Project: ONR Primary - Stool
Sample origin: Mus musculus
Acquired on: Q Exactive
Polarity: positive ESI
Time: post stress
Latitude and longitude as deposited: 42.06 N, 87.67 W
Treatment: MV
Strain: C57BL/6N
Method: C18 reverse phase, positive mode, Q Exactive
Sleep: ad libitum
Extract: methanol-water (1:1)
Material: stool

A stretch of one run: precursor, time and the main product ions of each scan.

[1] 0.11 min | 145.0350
122.0190 999
121.9659 250
84.9596 197
97.0078 70
126.9556 64
62.9295 33

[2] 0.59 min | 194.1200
194.1172 999
135.0438 680
188.9243 485
58.0655 190
170.9132 186
138.0658 33
113.9633 29
107.0489 27
150.0550 24

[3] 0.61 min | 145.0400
122.0190 999
121.9658 462
84.9597 202
62.9294 71
97.0073 70
98.0961 69
116.0492 40
85.0285 33
113.0288 31
102.9704 31

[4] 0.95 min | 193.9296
135.0438 999
188.9245 407
58.0656 296
193.9299 268
170.9137 170
107.0490 40

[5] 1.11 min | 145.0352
122.0191 999
121.9660 321
84.9597 261
118.0651 102
62.9294 84
97.0076 77
126.9552 35

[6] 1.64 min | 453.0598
264.0171 999
282.0278 805
453.0595 136
91.0693 67
163.0168 65
355.9657 60
230.2516 58
143.9931 54
112.0868 52

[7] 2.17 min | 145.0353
122.0191 999
121.9660 327
84.9598 155
97.0076 66
62.9294 65
118.0651 48

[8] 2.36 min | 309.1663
309.1691 999
177.0540 50
209.1290 43
55.0543 30

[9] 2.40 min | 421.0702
248.0228 999
266.0334 832
421.0705 326
222.0436 148
84.0929 71
220.0284 70
194.9255 66
137.8492 64
200.7735 58
137.8612 58
51.9524 50

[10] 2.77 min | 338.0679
255.0305 999
315.0517 401
297.0420 309
84.0806 131
154.9789 118
225.1239 91
225.1980 82
102.9472 74
72.9371 68
71.0770 55

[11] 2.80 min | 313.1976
313.2003 999
172.1079 647
84.0807 106
123.0439 93
245.8322 86

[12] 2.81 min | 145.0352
122.0190 999
121.9659 614
84.9596 160
62.9293 99
117.0696 68
97.0075 62
103.9554 59

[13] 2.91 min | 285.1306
285.1299 999
267.0659 103
107.0493 66
110.0713 55
163.1324 51
194.9739 49

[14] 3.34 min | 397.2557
397.2566 999
272.1286 145
84.0807 41
99.9762 35

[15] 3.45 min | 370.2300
370.2267 999
300.1526 52
59.0458 40

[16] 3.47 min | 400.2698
400.2745 999
329.2108 250
311.1992 168
221.2566 108

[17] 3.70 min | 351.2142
351.2122 999
332.1377 120
323.0921 101
319.0594 95
287.0334 93
333.2052 88
130.0657 72
105.0696 69
244.9991 67
81.9501 63

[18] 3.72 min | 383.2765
301.1538 999
383.2767 323
273.1598 135
302.1569 121
365.1963 32

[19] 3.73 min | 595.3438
497.3732 999
428.3150 739
410.3039 157
91.9119 146
498.3766 129
421.9111 82
280.9552 77
511.2566 76
167.8313 76
440.4807 75
84.0805 74
188.1937 62
428.2526 62
127.9583 61

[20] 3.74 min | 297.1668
297.1662 999
275.0565 143
266.1324 89
129.0701 69
84.0807 61
105.0698 57

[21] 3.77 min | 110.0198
87.0040 999
77.9988 168
72.9373 112
96.0092 78
67.0545 67
90.9476 59

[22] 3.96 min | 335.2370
335.2392 999
317.2252 94
209.1327 68
155.0858 56
207.1171 48
91.9639 44
108.1022 43
157.9225 41
197.9805 40
271.0957 40
78.0124 37

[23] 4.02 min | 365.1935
365.1934 999
347.1809 74

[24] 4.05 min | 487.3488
487.3551 999
133.1009 50
93.0701 50
131.0705 47
119.0857 43
305.8604 37
95.0858 35
59.0496 33
85.8711 29
82.0425 27

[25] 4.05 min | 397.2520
397.2545 999
81.0701 131
253.1943 122
145.1021 115
107.0857 97
157.1019 92
169.1914 79
161.1329 79
95.0854 76
264.1784 73
278.1408 67
74.0096 65
50.9604 57

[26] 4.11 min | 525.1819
427.2144 999
445.2261 627
409.2057 138
525.1823 97
428.2173 82
241.0309 75
240.8214 61
407.4170 59
421.4340 59
131.9125 57

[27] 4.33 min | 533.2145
142.9383 999
434.2079 165
91.9127 45
497.1056 39
156.0136 36

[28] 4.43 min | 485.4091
485.4086 999
414.3394 285
171.1167 47
286.2037 44
136.9818 41
91.9089 41
209.9489 38
73.8880 38
65.0594 36

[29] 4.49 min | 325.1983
325.1982 999
95.0851 118
97.0649 106
135.0811 66
181.7976 65
146.8913 60
83.0853 55
62.9187 51

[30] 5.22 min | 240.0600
105.0334 999
162.0184 852
225.1324 330
216.1265 58
161.0721 52
81.0700 49
95.0852 49
159.1164 49
109.1010 45
67.0544 42
177.0856 41
107.0852 36
149.0753 34
69.0702 33

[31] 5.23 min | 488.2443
411.1972 999
447.2183 914
429.2081 694
409.1833 145
412.2038 113
427.1946 103
448.2190 94
407.1705 46
429.2621 38
144.0429 34
445.2072 34
426.7371 33

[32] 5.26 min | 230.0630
230.0631 999
202.0316 132
84.9596 101
192.9105 97
210.9200 21
174.8999 20
169.0523 16
164.0136 13
175.1096 12

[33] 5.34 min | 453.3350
109.1010 999
453.3391 998
95.0854 800
107.0853 546
121.1009 472
203.1791 438
159.1170 388
133.1009 371
173.1326 371
187.1482 352
201.1633 351
135.1164 335
175.1476 313
147.1164 312

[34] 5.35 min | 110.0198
87.0040 999
77.9988 170
67.0545 91
96.0092 86
72.9373 70
90.9476 46

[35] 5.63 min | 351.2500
351.2498 999
255.0894 88
333.1730 76
91.9115 64
105.9361 55
216.0309 54
149.8271 53
90.0644 49
74.0311 48

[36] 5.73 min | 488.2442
429.2080 999
447.2180 968
411.1970 265
409.1834 194
430.2159 79
91.9104 78
448.2207 66
279.2101 53
305.1029 51
255.8942 50
394.2579 50
206.9319 49
287.0208 48
225.0426 47

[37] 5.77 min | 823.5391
449.2569 999
431.2453 739
413.2356 534
467.2648 133
450.2603 131
432.2530 41
395.2236 38
823.5340 38

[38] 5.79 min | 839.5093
411.1967 999
429.2078 777
409.1831 189
427.1934 147
412.2003 125
430.2111 56
441.1733 43
760.8868 43
446.2024 42
447.2170 40
428.1942 36
91.9103 33
446.1023 32
576.6378 32

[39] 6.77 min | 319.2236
319.2235 999
272.8552 210
254.8440 121
137.1716 51
114.8611 50
80.1038 44

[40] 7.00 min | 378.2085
337.1820 999
355.1930 456
335.1660 392
338.1873 97
333.1505 70
378.2083 60
353.1767 54
72.9374 53
336.1705 31

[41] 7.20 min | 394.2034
371.1876 999
353.1771 579
351.1625 207
123.0440 163
369.1702 59
372.1918 57
354.1802 46
376.2950 42
333.1528 33

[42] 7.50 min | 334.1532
334.1533 999
331.1349 211
329.1208 108
72.9372 93
332.1398 66
55.9348 66
90.9475 64
283.1115 56
151.0465 52
104.0213 50
175.8525 47
79.9224 45
58.0448 45

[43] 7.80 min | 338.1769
315.1605 999
295.1340 808
293.1192 400
333.1709 371
313.1440 155
297.1502 87
311.1292 74
180.7807 66
315.0951 63
94.8925 63

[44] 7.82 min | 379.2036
315.1609 999
295.1343 613
333.1706 553
293.1192 239
313.1450 113
297.1514 101
316.1638 63
282.7276 63
311.1316 60
55.0093 54
80.9336 52

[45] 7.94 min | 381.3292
381.3288 999
145.0424 342
129.0474 212
363.3193 34
133.1490 30
235.9975 27
323.3871 27
208.1250 27
190.1661 24
60.9203 23
56.9933 20

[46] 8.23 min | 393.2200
329.1765 999
347.1866 356
309.1503 327
311.1653 235
327.1595 210
307.1356 162
330.1819 88

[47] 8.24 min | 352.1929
329.1772 999
309.1509 438
307.1343 357
347.1887 354
327.1617 249
311.1651 237
72.9373 63
90.9475 59
330.1818 56
306.1255 39
116.0661 33

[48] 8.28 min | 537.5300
282.2778 999
281.2949 241
299.3048 100
522.5330 78
308.8966 62
346.7891 58
237.8831 57
494.2564 57
309.9328 55
100.9649 52

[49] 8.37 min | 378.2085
337.1812 999
355.1927 857
335.1664 447
333.1505 145
356.1945 64
338.1855 56
257.0827 39
110.9152 38
199.7711 33
275.0301 32
378.2073 32
119.8948 32
216.7494 31

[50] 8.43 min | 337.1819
337.1815 999
335.1657 621
72.9373 70
333.1491 52
151.1265 36

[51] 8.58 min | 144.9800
121.9660 999
62.9294 208
103.9554 100

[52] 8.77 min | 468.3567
468.3569 999
186.0654 106
305.2812 53
248.1441 32
99.9735 29
404.2444 28
53.8987 27
370.8862 25
223.9648 25
100.0035 22
60.9173 18

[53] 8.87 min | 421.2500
357.2084 999
339.1988 308
337.1828 250
375.2198 231
335.1671 96
355.1924 88
358.2111 73
99.9270 42
250.2564 41
143.0832 41
286.3392 41

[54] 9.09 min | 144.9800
121.9659 999
62.9294 211
103.9554 101
144.9819 34

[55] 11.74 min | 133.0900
64.9276 999
123.9643 824
62.9294 175
121.9660 80
105.9536 71
122.9695 40
89.0598 37

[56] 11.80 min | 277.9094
90.9766 999
255.0224 146
237.0126 141
228.0190 128
195.0031 89
152.0397 78
57.0461 63
